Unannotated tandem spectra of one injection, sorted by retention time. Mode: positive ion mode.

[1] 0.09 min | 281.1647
strong (>30%): 149.0186 150.0217 151.0231
medium (5-30%): 206.0824 207.0849
weak (<5%): 121.0236 122.0264 123.0296 205.0787

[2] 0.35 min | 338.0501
strong (>30%): 177.0434 179.0406
medium (5-30%): 71.0387 88.0638 230.0462 232.0434 283.0498 285.0478 338.0519
weak (<5%): 73.0353 90.0615 105.0906 124.0399 141.0673 194.0674 196.0674 302.0288 336.0650

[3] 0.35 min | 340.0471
strong (>30%): 177.0430 179.0395 181.0362
medium (5-30%): 71.0377 73.0356 88.0651 90.0612 232.0449 234.0411 285.0466 287.0428 340.0488
weak (<5%): 105.0913 107.0855 126.0334 143.0639 194.0673 196.0687

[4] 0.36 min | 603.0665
strong (>30%): 283.0518 336.0429 337.0472 338.0483 390.0552 391.0507 442.0627 443.0591 444.0563 446.0451 497.0539 550.0547
medium (5-30%): 177.0387 230.0476 269.1360 315.1324 336.0582 389.0555

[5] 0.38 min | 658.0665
strong (>30%): 112.8962 114.8931 136.9399 262.7545 268.8289 270.8261 292.8769 294.8708 307.0125 308.0140 560.6459 658.0632
medium (5-30%): 218.9408 308.8480 316.9170 318.7197 336.6896 622.2009

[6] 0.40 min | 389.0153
strong (>30%): 307.0129 389.0165
medium (5-30%): 291.0396

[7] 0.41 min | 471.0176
strong (>30%): 307.0133 471.0186
medium (5-30%): 291.0386 389.0139
weak (<5%): 373.0424

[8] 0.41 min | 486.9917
strong (>30%): 307.0134 486.9926
medium (5-30%): 389.0167 404.9902
weak (<5%): 291.0392

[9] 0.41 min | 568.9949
strong (>30%): 307.0131 471.0186 568.9969
medium (5-30%): 291.0391 389.0151 404.9897 486.9913
weak (<5%): 373.0394

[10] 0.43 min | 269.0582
strong (>30%): 269.0559
medium (5-30%): 104.9912 112.8947 186.9956 209.1170 251.1253
weak (<5%): 135.0476 139.0365 153.0574 168.9466 181.0677 209.0145 251.1997 252.1883

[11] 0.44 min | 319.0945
strong (>30%): 138.9378 319.0970
medium (5-30%): 136.9396 218.9414 220.9413 236.9156
weak (<5%): 94.9298 122.9236 220.9035 234.9168 258.9821 274.9078

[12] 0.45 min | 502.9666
strong (>30%): 307.0126 404.9891 502.9623

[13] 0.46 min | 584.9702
strong (>30%): 299.1388
medium (5-30%): 307.0128 486.9914 584.9694

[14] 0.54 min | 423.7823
strong (>30%): 185.0993 346.0197 347.0119 347.0266 363.9234 371.2495 389.1164 407.2775 407.3071
medium (5-30%): 112.8939 136.9388 206.0944 227.1050 229.1586 326.1720 363.9692 389.2235 406.2390

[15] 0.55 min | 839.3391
strong (>30%): 425.1358 453.1665
medium (5-30%): 839.3404

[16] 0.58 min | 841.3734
strong (>30%): 453.1675 454.1705 455.1687
medium (5-30%): 425.1354 426.1392 427.1369

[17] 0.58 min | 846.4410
strong (>30%): 415.2109 432.2376
medium (5-30%): 119.0850 281.1382 846.4438
weak (<5%): 135.0795 295.1169 397.2001

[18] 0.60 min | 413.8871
strong (>30%): 119.0875 209.0799 209.0892 255.1265 263.0900 263.1270 267.1226 285.1356 341.1964 361.2780 397.1802 397.1962
medium (5-30%): 69.0716 100.1092 301.1407 397.3005

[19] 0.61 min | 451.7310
strong (>30%): 354.0796 416.3112 417.2957 435.1682
medium (5-30%): 101.0583 117.0096 341.2838 416.3326 417.3161 433.3347 434.3307 434.3489 435.1837 435.3123
weak (<5%): 229.0031

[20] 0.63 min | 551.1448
strong (>30%): 453.1679
medium (5-30%): 551.1395

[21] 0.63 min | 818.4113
strong (>30%): 387.1791 415.2117 432.2368 818.4088
medium (5-30%): 119.0850 281.1385 404.2062
weak (<5%): 135.0801

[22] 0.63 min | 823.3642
strong (>30%): 437.1932 823.3754
medium (5-30%): 409.1622 453.1683

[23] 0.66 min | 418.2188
strong (>30%): 119.0852 120.0886 418.2211
medium (5-30%): 121.0925
weak (<5%): 91.0574 107.0852 122.0944 133.0613 134.0684 135.0813 136.0832 137.0854 249.1032 267.1255 283.1455 284.1379 400.2111 401.1812

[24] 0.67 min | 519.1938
strong (>30%): 437.1941
medium (5-30%): 519.1948
weak (<5%): 459.1729

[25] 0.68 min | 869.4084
strong (>30%): 453.1680 454.1717 455.1687

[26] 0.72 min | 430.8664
strong (>30%): 133.0641 297.1336 414.1996
medium (5-30%): 119.0847 120.0874 134.0673 135.0802 151.0756 263.1245 264.1312 279.1229 280.1258 367.3019 377.2841 395.2924 396.1886 413.3076 415.2115

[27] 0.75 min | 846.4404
strong (>30%): 415.2116 432.2384
medium (5-30%): 119.0858 281.1387 846.4426
weak (<5%): 135.0805 397.1994

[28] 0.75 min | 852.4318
strong (>30%): 437.1936 438.1979

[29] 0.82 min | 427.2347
strong (>30%): 427.2361
medium (5-30%): 59.0623
weak (<5%): 89.0652 119.0883 239.1518 279.2298 285.1930 373.3163 410.3080 410.3303

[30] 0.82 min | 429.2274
strong (>30%): 119.0853 313.1191 369.1850 429.2298
medium (5-30%): 133.0998 149.0937 257.0565
weak (<5%): 59.0640 83.0502 105.0708 133.0632 135.0758 147.0621 175.0198 295.1075 295.1924 309.1370 411.2105

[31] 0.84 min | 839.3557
strong (>30%): 425.1411 453.1666 839.3506
medium (5-30%): 424.1598 454.1712 455.1667
weak (<5%): 423.1530

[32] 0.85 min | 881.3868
strong (>30%): 467.1825
medium (5-30%): 453.1691 881.3864

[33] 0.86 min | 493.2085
strong (>30%): 451.1651 493.2131
medium (5-30%): 331.1326 377.0911 387.1935 395.1025 433.1518
weak (<5%): 59.0616 97.0749 147.0170 175.0144 275.0709 321.0288 339.0403 351.1301 437.1449 439.3480 452.2153

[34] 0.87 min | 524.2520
strong (>30%): 451.1643
medium (5-30%): 331.1301 387.1943 395.1017 433.1517 507.2281 524.2548
weak (<5%): 377.0920

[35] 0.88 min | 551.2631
strong (>30%): 453.1674 551.2604
medium (5-30%): 491.1237
weak (<5%): 59.0624 136.9413 491.2292 513.1215 516.3728

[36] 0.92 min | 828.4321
strong (>30%): 397.2018 414.2280 415.2102 432.2393 828.4392
medium (5-30%): 119.0859 263.1283 437.1862 438.1953
weak (<5%): 135.0800 199.1107 247.1369 399.2016 413.2614 453.1697

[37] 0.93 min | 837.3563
strong (>30%): 423.1570 453.1674 837.3657
medium (5-30%): 495.2171
weak (<5%): 437.1904 438.2015 439.1975

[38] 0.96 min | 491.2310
strong (>30%): 491.2329
medium (5-30%): 59.0629
weak (<5%): 357.2755 409.1852 423.1598 431.2493 431.3622 432.2221 437.3425 455.3499 456.2398 456.2537 473.3619 473.3828

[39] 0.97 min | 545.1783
strong (>30%): 489.1204 545.1825
medium (5-30%): 88.1126
weak (<5%): 89.1161 425.1521 425.1814

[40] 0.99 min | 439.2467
strong (>30%): 119.0853 261.1115 439.2494
medium (5-30%): 111.0478 133.0645 305.1752 421.3421
weak (<5%): 83.0493 117.0719 129.0528 151.0710 219.0945 263.1248 277.1135 319.1567 321.2323 338.2127 403.3263

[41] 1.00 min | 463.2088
strong (>30%): 463.2119
medium (5-30%): 59.0624 381.1105 403.1926 433.1848
weak (<5%): 257.0397 359.1961 365.1394 381.1325 399.3202 403.1440 403.2290 403.2488 422.1880 427.3222 427.3338 433.2009 445.3269

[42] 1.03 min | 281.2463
strong (>30%): 149.0231 150.0258 151.0277
medium (5-30%): 121.0292 123.0336 133.0661 135.0787 206.0873 207.0912 245.2272 263.2413 281.2495
weak (<5%): 57.0723 81.0712 91.0544 122.0315 205.0837 253.2471

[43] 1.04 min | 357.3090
strong (>30%): 59.0628 256.9625 284.1153 340.1743
medium (5-30%): 119.0821 129.0636 130.0730 227.0442 228.0513 283.1116 284.1330 296.9800 316.1986 338.9641 339.1811 340.2064 340.3538 341.0884

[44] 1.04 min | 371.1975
strong (>30%): 59.0632 371.1974
medium (5-30%): 185.1311 268.2632 315.1355
weak (<5%): 133.0654 157.0955 157.1097 203.1418 221.1530 251.0073 353.2108 354.2232

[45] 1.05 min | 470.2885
strong (>30%): 184.0727 389.3412 435.3544 452.3031 453.3547
medium (5-30%): 74.0987 88.1123 102.1299 185.0731 186.0743 291.2657 399.3478 411.1060 417.3234 417.3416 435.3366 453.2374 453.3977

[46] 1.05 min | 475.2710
strong (>30%): 440.2538 475.2767
medium (5-30%): 59.0620 119.0844 120.0888 261.1143 262.1149 263.1269 264.1319 458.2625
weak (<5%): 111.0435 133.0644 135.0779 161.1304 162.1324 306.1762 398.2028 457.2746

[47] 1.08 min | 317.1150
strong (>30%): 282.2508 317.1151
medium (5-30%): 300.2637
weak (<5%): 57.0735 71.0888 95.0879 97.1061 110.1090 175.1464 180.1538 196.9555 236.2507 246.2264 254.2543 256.9616 264.2361 281.2516 299.2556

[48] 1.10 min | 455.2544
strong (>30%): 59.0630 455.2533
weak (<5%): 119.0861 419.3515 438.3410 453.7305

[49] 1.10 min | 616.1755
strong (>30%): 616.1765
medium (5-30%): 557.1616
weak (<5%): 459.2807 465.1763 498.1459 543.1416 599.4385

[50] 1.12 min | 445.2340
strong (>30%): 445.2362
medium (5-30%): 59.0627
weak (<5%): 133.0616 185.1150 265.1588 273.1430 296.9951 325.1656 387.1393 391.3104 396.1892 410.3520 428.2006 428.2222 428.2496 428.3285 428.3684 428.3884

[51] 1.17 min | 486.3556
strong (>30%): 88.1133 486.3586
medium (5-30%): 71.0618 405.3555 405.3763 415.3590 433.3573 451.3704 469.2556 469.3621 469.3979
weak (<5%): 59.0612 119.0871 173.1405 317.1820 391.3623 399.2572 469.4159

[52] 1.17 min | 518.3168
strong (>30%): 518.3240
medium (5-30%): 119.0866 184.0728 415.2065 427.2091
weak (<5%): 104.1067 135.0774 159.0669 415.2372 421.3556 436.1592 459.2166 469.2636 471.2725 500.3094 501.2817 501.3185 516.6776

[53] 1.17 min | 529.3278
strong (>30%): 529.3306
medium (5-30%): 59.0646 512.3885
weak (<5%): 88.1099 133.0870 155.1003 156.1409 350.3185 371.2270 388.2691 456.2739 456.3010 469.1589 469.2245 473.1377 476.3761 494.3755 494.4011

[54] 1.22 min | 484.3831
strong (>30%): 467.3669 484.3880
medium (5-30%): 88.1121 133.0853 327.1958 355.2353 363.3307 389.3480 403.3545 413.3320 413.3527 421.3639 431.3439 431.3637 449.3604
weak (<5%): 177.1143 184.0734 305.2372

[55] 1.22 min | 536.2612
strong (>30%): 501.3935 519.2371 536.2615
medium (5-30%): 105.0696 133.0610 260.9907 277.2122 312.2483 337.0211 393.0852 399.1834 405.3020 407.3097 449.1310 449.1512 465.3761 501.4278 519.4016

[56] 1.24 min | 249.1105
strong (>30%): 133.0655
medium (5-30%): 105.0710 143.0793 231.0989
weak (<5%): 69.0352 77.0413 79.0536 151.0761 193.1250

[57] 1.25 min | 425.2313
strong (>30%): 133.0650 291.1579 425.2363
medium (5-30%): 85.0275 99.0462 119.0888 135.0787 141.0916 144.1071 177.1283 231.0920 233.1201 249.1111 275.1685 379.2256

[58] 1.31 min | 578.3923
strong (>30%): 520.3384
medium (5-30%): 184.0717 502.3250 578.3883
weak (<5%): 451.1644 561.2698

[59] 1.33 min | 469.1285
strong (>30%): 469.1349
medium (5-30%): 245.1311 349.1688 415.3497 433.3535 433.3694
weak (<5%): 59.0619 119.0870 184.0757 221.0489 263.1249 277.1093 367.3731 389.3479 391.3641 415.3763 452.3439 452.3643

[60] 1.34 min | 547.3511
strong (>30%): 547.3538
medium (5-30%): 184.0735 185.0780 530.3799
weak (<5%): 59.0629 119.0869 124.9992 178.1220 186.0785 269.2106 292.2401 336.2595 403.2460 465.2216 487.2732 529.2216 529.3472 530.2557

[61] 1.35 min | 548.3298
strong (>30%): 184.0727 548.3329
medium (5-30%): 505.2288 531.1913
weak (<5%): 59.0630 124.9990 166.0636 185.0762 186.0768 385.2786 405.2379 419.0593 445.2284 475.1238 475.1436 487.2426 531.3784 546.5852

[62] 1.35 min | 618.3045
strong (>30%): 618.3042
medium (5-30%): 502.2592 558.2885
weak (<5%): 104.1079 162.9462 192.9558 236.9808 282.0447 319.1947 439.1902 443.1881 455.1782 455.2014 499.2014 499.2180 542.3177 556.5113 559.1779

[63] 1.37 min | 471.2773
strong (>30%): 119.0862 471.2744
medium (5-30%): 59.0619 413.2570 415.2100 417.3595 417.3773 418.3743 435.3880 436.3370 453.2856 453.3667
weak (<5%): 135.0771 135.0839 295.1130 351.1780 411.2453 454.3785

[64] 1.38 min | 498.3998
strong (>30%): 184.0740 498.3991
medium (5-30%): 133.0863 185.0767 186.0777 327.1996 480.3349 481.3702
weak (<5%): 89.0609 124.9984 177.1124 239.1492 295.2354 372.9685 397.1607 481.2152 481.3367 496.3300

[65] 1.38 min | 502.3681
strong (>30%): 361.2732 484.2860 502.3607
medium (5-30%): 88.1119 203.1786 287.2357 291.2316 330.2822 359.2060 485.2841 485.3514
weak (<5%): 59.0636 119.0864 133.0923 171.1155 189.1619 315.1794 441.2352

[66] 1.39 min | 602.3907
strong (>30%): 544.3380
medium (5-30%): 184.0738 483.2331 542.3150 602.3953
weak (<5%): 104.1083 324.1938 417.2426 479.1813 526.3195 526.3389

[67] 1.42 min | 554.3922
strong (>30%): 184.0718 496.3426
medium (5-30%): 413.2682 537.4100 554.3864
weak (<5%): 453.1729 478.3380 501.3910 519.3892 519.4182

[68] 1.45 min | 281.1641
strong (>30%): 149.0236 150.0260 151.0277
medium (5-30%): 121.0291 206.0903 207.0913 281.1670
weak (<5%): 122.0325 123.0345 135.0819 180.9765 205.0901 263.2390

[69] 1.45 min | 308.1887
strong (>30%): 267.1640
medium (5-30%): 273.1395 291.2587 308.1859
weak (<5%): 119.0821 123.0817 197.0822 197.0980 235.1283 252.1947 255.2197 273.2200 290.2084

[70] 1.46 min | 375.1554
strong (>30%): 157.1014 173.0568 375.1559
medium (5-30%): 59.0626 142.0774 225.0879 317.1781
weak (<5%): 129.0876 137.0538 141.0708 173.1416 199.1373 203.1367 256.9690 274.1914 294.2050 340.2969 343.2192

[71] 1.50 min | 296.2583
strong (>30%): 149.0235
medium (5-30%): 205.0858 279.1579
weak (<5%): 121.0294 296.2603

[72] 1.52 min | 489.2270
strong (>30%): 489.2307
medium (5-30%): 59.0616 105.0712 369.1671 416.2203 472.2688
weak (<5%): 119.0519 119.0821 119.0953 120.0875 135.0839 209.1119 239.1631 249.1196 293.1008 326.2841 383.1534 415.2066

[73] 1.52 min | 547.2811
strong (>30%): 184.0722 529.3460 547.2742
medium (5-30%): 59.0622 104.1060 119.0850 185.0740 530.3793
weak (<5%): 105.1102

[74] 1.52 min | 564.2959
strong (>30%): 547.2653 564.2997
medium (5-30%): 119.0856 413.1917
weak (<5%): 133.0654 279.1227

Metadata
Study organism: Homo sapiens
Study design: Plasma from patients in an intensive weight management clinic was profiled by untargeted metabolomics. Patients differed in glycemic status (normoglycemic, pre-diabetic, diabetic) and in the presence of neuropathy. The design supports comparing these groups.
Run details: method: reversed-phase LC-MS QTOF positive mode; neuropathy: no neuropathy; clinical group: Diabetic
Study: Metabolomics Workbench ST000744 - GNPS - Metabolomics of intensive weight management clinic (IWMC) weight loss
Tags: Metabolomics Workbench, ST000744, MS analysis
